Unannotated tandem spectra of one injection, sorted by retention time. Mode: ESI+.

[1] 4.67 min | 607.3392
387.221 100
369.210 36
388.223 20
366.153 9
351.199 8
287.129 7
370.213 6
365.151 6
269.119 6
607.335 5
261.119 4
367.153 3
247.098 3
389.223 3

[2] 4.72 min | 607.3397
387.221 100
369.210 65
261.120 21
388.225 19
366.155 18
370.213 15
365.151 14
351.200 12
287.130 10
247.097 8
607.341 7
369.113 7
367.156 6
262.122 5

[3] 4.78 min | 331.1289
149.066 100
331.126 32
105.037 27
150.070 12
149.026 4
253.024 3
133.108 2
123.087 2
150.995 2
215.030 2
197.023 2

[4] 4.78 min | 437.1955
435.180 100
235.143 25
377.172 17
437.193 12
175.119 8
435.290 6
317.148 6
435.252 4
378.176 4
176.122 3
236.148 3
133.108 3
131.091 2
157.108 2

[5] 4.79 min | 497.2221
261.120 100
259.105 82
437.195 13
497.220 13
260.108 13
262.123 11
377.172 10
175.119 5
317.148 4
438.196 3
117.075 3
257.126 2
378.177 2
235.143 2

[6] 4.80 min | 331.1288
149.066 100
105.037 22
331.128 15
150.069 8
106.043 2
123.084 2
215.033 2
253.022 2
135.120 2

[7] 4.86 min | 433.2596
227.137 100
245.148 50
125.101 49
189.120 38
171.108 27
415.250 19
97.105 18
235.142 15
397.235 12
228.140 11
107.089 8
135.087 6
175.119 6
246.151 6

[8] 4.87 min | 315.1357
149.066 100
209.068 34
105.037 31
253.096 11
150.069 10
153.074 8
152.068 6
210.072 5
181.071 5
106.040 4
215.029 4
95.090 2
254.093 2
197.019 2

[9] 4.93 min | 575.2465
337.118 100
261.120 60
338.121 22
365.152 21
262.125 9
259.105 5
366.157 4
247.095 3
285.114 3
339.126 3
233.088 2
335.196 2
573.382 2
573.326 2

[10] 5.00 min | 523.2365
523.236 100
463.212 84
464.214 32
403.186 28
117.074 23
201.136 22
521.365 17
521.331 15
343.164 13
313.110 11
404.192 10
202.138 10
215.031 10
283.146 8

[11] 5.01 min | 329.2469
149.065 100
105.037 24
293.222 13
139.117 10
211.145 8
155.112 7
157.128 7
119.092 6
147.120 6
193.131 6
125.100 6
93.076 6
151.116 6
131.089 5

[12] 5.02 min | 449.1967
449.197 100
333.108 17
334.110 3
233.085 3
327.153 2
387.219 2
105.036 2
149.101 2
247.096 2
447.293 2
197.022 1
259.175 1
209.129 1
351.218 1

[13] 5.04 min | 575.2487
337.119 100
261.121 52
338.121 20
365.151 19
262.125 9
143.091 6
201.136 6
366.155 5
339.123 3
259.103 3
385.207 3
285.112 3
117.073 2
159.126 2

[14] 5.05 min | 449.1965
449.197 100
333.108 27
334.113 5
233.089 3
447.280 2
215.031 2
447.254 2
107.088 2
245.150 2
261.119 2
197.020 2
247.098 1
125.099 1
334.077 1

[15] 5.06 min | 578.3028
337.119 100
261.121 59
338.123 33
365.151 25
201.135 22
523.235 17
143.091 14
463.212 13
366.156 7
262.126 7
261.158 7
339.124 7
403.194 6
233.089 5

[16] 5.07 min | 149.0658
105.039 100
95.053 26
77.041 18
149.067 17
106.045 7

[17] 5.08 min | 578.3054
337.119 100
261.120 54
201.135 25
338.123 21
365.151 21
523.239 14
143.091 12
262.124 12
366.156 11
463.213 10
339.125 8
403.186 7
261.158 6
159.123 6

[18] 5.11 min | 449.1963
149.066 100
449.196 42
149.029 34
105.037 11
150.069 9
241.153 5
259.161 4
333.105 4
125.100 4
150.033 4
139.116 4
327.154 4
193.094 4
229.078 3

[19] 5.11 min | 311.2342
309.144 100
149.066 27
105.037 18
166.961 5
215.031 4
237.114 4
309.219 3
193.129 3
163.082 3
197.014 3
123.087 3
147.122 3
93.073 3
145.110 2

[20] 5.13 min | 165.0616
121.034 100
105.037 29
95.051 21
77.040 14
165.061 11
122.039 10
105.015 5

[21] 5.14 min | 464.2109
149.066 100
149.030 26
105.037 12
150.069 9
193.094 6
381.112 4
89.063 3
285.072 3
461.296 2
151.068 2
233.086 2
163.078 2
241.159 2
150.032 2

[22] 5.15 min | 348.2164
113.064 100
165.062 49
149.066 40
121.034 33
114.069 6
105.036 5
166.066 4
150.069 3
122.039 3
197.024 2
215.032 2
95.054 2

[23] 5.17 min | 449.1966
449.197 100
149.065 87
337.039 51
393.100 38
229.077 30
149.029 29
327.154 13
105.038 12
447.253 11
447.292 10
447.185 8
394.099 7
333.106 6
150.068 6

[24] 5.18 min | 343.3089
240.242 100
105.037 16
163.082 15
241.246 13
183.181 7
135.047 3
149.066 2
106.039 2
109.103 2
197.026 2
215.032 2
95.089 2
85.103 1
179.007 1

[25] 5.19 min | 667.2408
353.114 100
337.119 58
354.117 18
338.122 12
355.119 4
622.052 3
665.369 2
335.230 2
457.150 2
245.082 2
455.221 2

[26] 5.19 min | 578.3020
337.118 100
261.122 55
365.151 32
338.123 25
201.136 13
262.125 10
143.091 10
523.235 10
366.154 8
261.161 7
183.127 7
575.347 7
321.184 6
463.216 6

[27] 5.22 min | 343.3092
240.243 100
105.038 74
163.082 54
149.067 21
209.068 18
241.247 12
215.033 10
179.008 8
135.049 7
121.035 6
183.184 5
175.114 5
131.055 5
105.074 5

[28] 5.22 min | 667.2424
353.114 100
337.119 83
338.123 18
354.116 16
609.277 12
335.199 6
335.233 6
549.256 6
355.119 3
489.228 3
287.177 2
339.131 2
227.152 2
283.171 2

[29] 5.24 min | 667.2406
353.115 100
337.118 76
609.277 24
354.117 19
338.121 18
549.250 13
227.152 10
610.282 6
489.230 6
169.107 6
335.197 6
287.177 5
429.206 4
550.260 4

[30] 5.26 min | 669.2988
669.298 100
609.276 67
353.115 59
337.118 45
549.254 38
610.278 19
489.229 17
227.154 16
354.116 13
338.124 12
550.252 11
429.208 10
169.108 9
369.181 8

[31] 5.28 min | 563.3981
563.399 100
353.115 12
561.364 5
354.118 2
337.115 2
323.097 2
227.141 2
261.122 1
353.177 1
321.187 1
351.195 1
233.089 1
561.311 1
505.331 1

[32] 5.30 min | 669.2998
669.298 100
609.277 63
549.251 30
227.153 21
489.228 19
610.279 14
169.108 12
429.205 11
353.112 10
337.117 9
550.255 8
369.182 7
228.156 5
287.174 5

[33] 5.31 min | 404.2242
105.074 100
121.069 84
93.073 18
129.059 15
111.048 13
122.073 8
147.069 8
166.045 6
105.048 5
106.075 5
83.050 4
99.047 4
175.051 3
85.032 3

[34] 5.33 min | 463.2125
463.213 100
347.124 17
233.088 7
348.130 3
149.064 2
461.259 2
234.090 1
461.200 1
161.015 1
215.032 1
349.129 1
243.097 1
261.114 1

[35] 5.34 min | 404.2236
121.069 100
105.073 97
111.048 17
93.072 13
105.047 10
129.059 9
122.073 8
106.075 7
373.106 6
147.070 6
267.133 6
119.056 6
85.031 6
95.053 5

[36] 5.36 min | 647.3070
409.178 100
337.118 35
410.183 21
227.153 8
261.119 8
169.109 3
338.120 3
105.074 3
411.184 3
185.136 2
645.415 2
228.155 2
131.090 2
149.064 2

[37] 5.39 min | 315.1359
149.066 100
105.037 28
150.069 11
95.053 2
215.032 2
119.088 2
151.074 2
197.024 1
106.041 1

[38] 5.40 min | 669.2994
669.299 100
609.275 52
549.251 31
610.280 21
489.229 21
227.151 14
429.205 13
550.256 12
287.176 8
490.233 6
169.108 5
371.231 5
337.118 4
622.050 4

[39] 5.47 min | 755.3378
755.338 100
695.313 49
696.321 18
635.291 16
575.264 13
313.194 8
253.167 7
636.296 6
515.247 6
455.226 5
697.326 4
195.125 3
254.169 2
143.073 2

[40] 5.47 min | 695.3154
695.314 100
635.292 50
253.169 25
575.272 19
636.298 17
515.243 7
576.270 5
365.147 5
455.222 5
395.185 5
313.195 4
371.228 4
254.173 4
637.294 4

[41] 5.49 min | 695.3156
695.315 100
635.290 48
253.169 21
575.268 20
636.291 18
515.245 12
371.226 6
455.226 6
576.275 5
637.300 5
351.218 5
365.152 5
385.199 5
335.176 4

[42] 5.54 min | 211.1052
105.037 100
149.065 62
95.053 20
106.043 7
150.067 4

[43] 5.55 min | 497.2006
497.197 100
261.121 41
262.126 8
285.077 7
233.087 7
215.030 7
381.108 6
495.219 5
267.063 5
277.080 4
495.315 4
133.090 3
495.277 3
305.038 3

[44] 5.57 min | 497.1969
497.196 100
261.119 53
233.085 10
277.082 10
285.075 10
129.057 8
215.031 4
286.080 4
262.126 4

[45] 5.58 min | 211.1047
105.037 100
149.065 63
95.051 13
77.040 5

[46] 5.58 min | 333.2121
149.065 100
105.036 27
150.069 14
215.032 7
331.221 4
197.020 4
175.034 4
179.003 3

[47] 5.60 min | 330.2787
149.066 100
105.036 23
215.031 11
150.068 6
95.090 4
182.053 3

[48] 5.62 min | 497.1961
497.197 100
261.120 17
233.089 9
381.109 7
382.113 3
215.028 3
149.068 2
267.062 2
285.078 2
262.125 2
495.215 1
234.090 1

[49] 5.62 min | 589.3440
227.138 100
401.233 43
383.221 38
397.238 30
415.251 30
189.119 28
213.121 26
125.101 25
379.134 24
553.323 22
261.120 22
171.108 21
379.167 19
381.146 18

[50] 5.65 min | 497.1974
497.198 100
381.110 27
233.088 25
382.112 6
261.119 5
234.089 2
305.112 1
383.116 1
149.064 1
215.034 1
285.078 1
157.088 1
105.038 1
267.063 1

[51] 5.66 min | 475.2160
149.065 100
105.038 21
163.082 13
150.069 9
257.110 7
415.202 6
475.223 6
149.027 6
262.121 6
361.139 6
473.335 5
261.119 5
233.088 4
355.187 4

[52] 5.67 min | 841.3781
841.377 100
781.354 35
721.333 16
782.356 14
661.308 9
339.209 7
279.184 5
722.333 5
783.359 4
601.286 3
221.140 3
541.264 3
723.337 2
340.214 2

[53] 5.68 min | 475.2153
149.065 100
163.081 33
149.027 25
105.037 24
415.200 18
257.109 16
361.143 13
262.128 12
193.091 11
150.068 11
261.119 11
355.187 11
150.031 8
161.042 8

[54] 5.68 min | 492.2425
149.066 100
381.109 62
233.088 46
163.081 26
277.079 26
149.028 20
150.071 19
105.038 17
215.031 11
285.079 11
164.085 11
129.056 10
489.298 8
193.093 7

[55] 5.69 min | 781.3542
781.355 100
721.330 34
661.309 20
279.188 16
722.336 12
662.313 11
339.210 11
723.337 6
779.480 5
601.284 5
280.185 3

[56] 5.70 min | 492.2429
149.064 100
163.082 56
233.088 48
381.111 33
277.081 29
149.029 28
105.037 28
375.156 18
129.058 12
150.033 12
295.130 12
150.068 11
215.031 9
197.021 8

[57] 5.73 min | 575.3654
337.118 100
261.120 52
365.153 39
227.137 27
338.123 20
387.255 19
189.120 18
245.148 17
125.101 17
171.108 13
369.239 10
366.153 9
262.126 9
233.087 8

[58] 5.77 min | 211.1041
105.038 100
149.066 50
106.037 14
95.054 9
77.041 8
150.068 8

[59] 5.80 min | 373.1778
268.275 100
269.278 21
373.175 16
149.067 8
121.034 7
163.082 6
105.037 5
179.077 4
211.216 4
215.028 4
270.278 4
371.289 4

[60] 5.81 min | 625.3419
622.052 100
623.054 26
540.027 13
625.343 8
558.036 5
478.007 4
476.013 3
393.988 3
415.988 2
437.232 2
541.030 2
456.009 2
310.191 2
413.992 2

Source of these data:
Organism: Homo sapiens
Instrument: maXis
Study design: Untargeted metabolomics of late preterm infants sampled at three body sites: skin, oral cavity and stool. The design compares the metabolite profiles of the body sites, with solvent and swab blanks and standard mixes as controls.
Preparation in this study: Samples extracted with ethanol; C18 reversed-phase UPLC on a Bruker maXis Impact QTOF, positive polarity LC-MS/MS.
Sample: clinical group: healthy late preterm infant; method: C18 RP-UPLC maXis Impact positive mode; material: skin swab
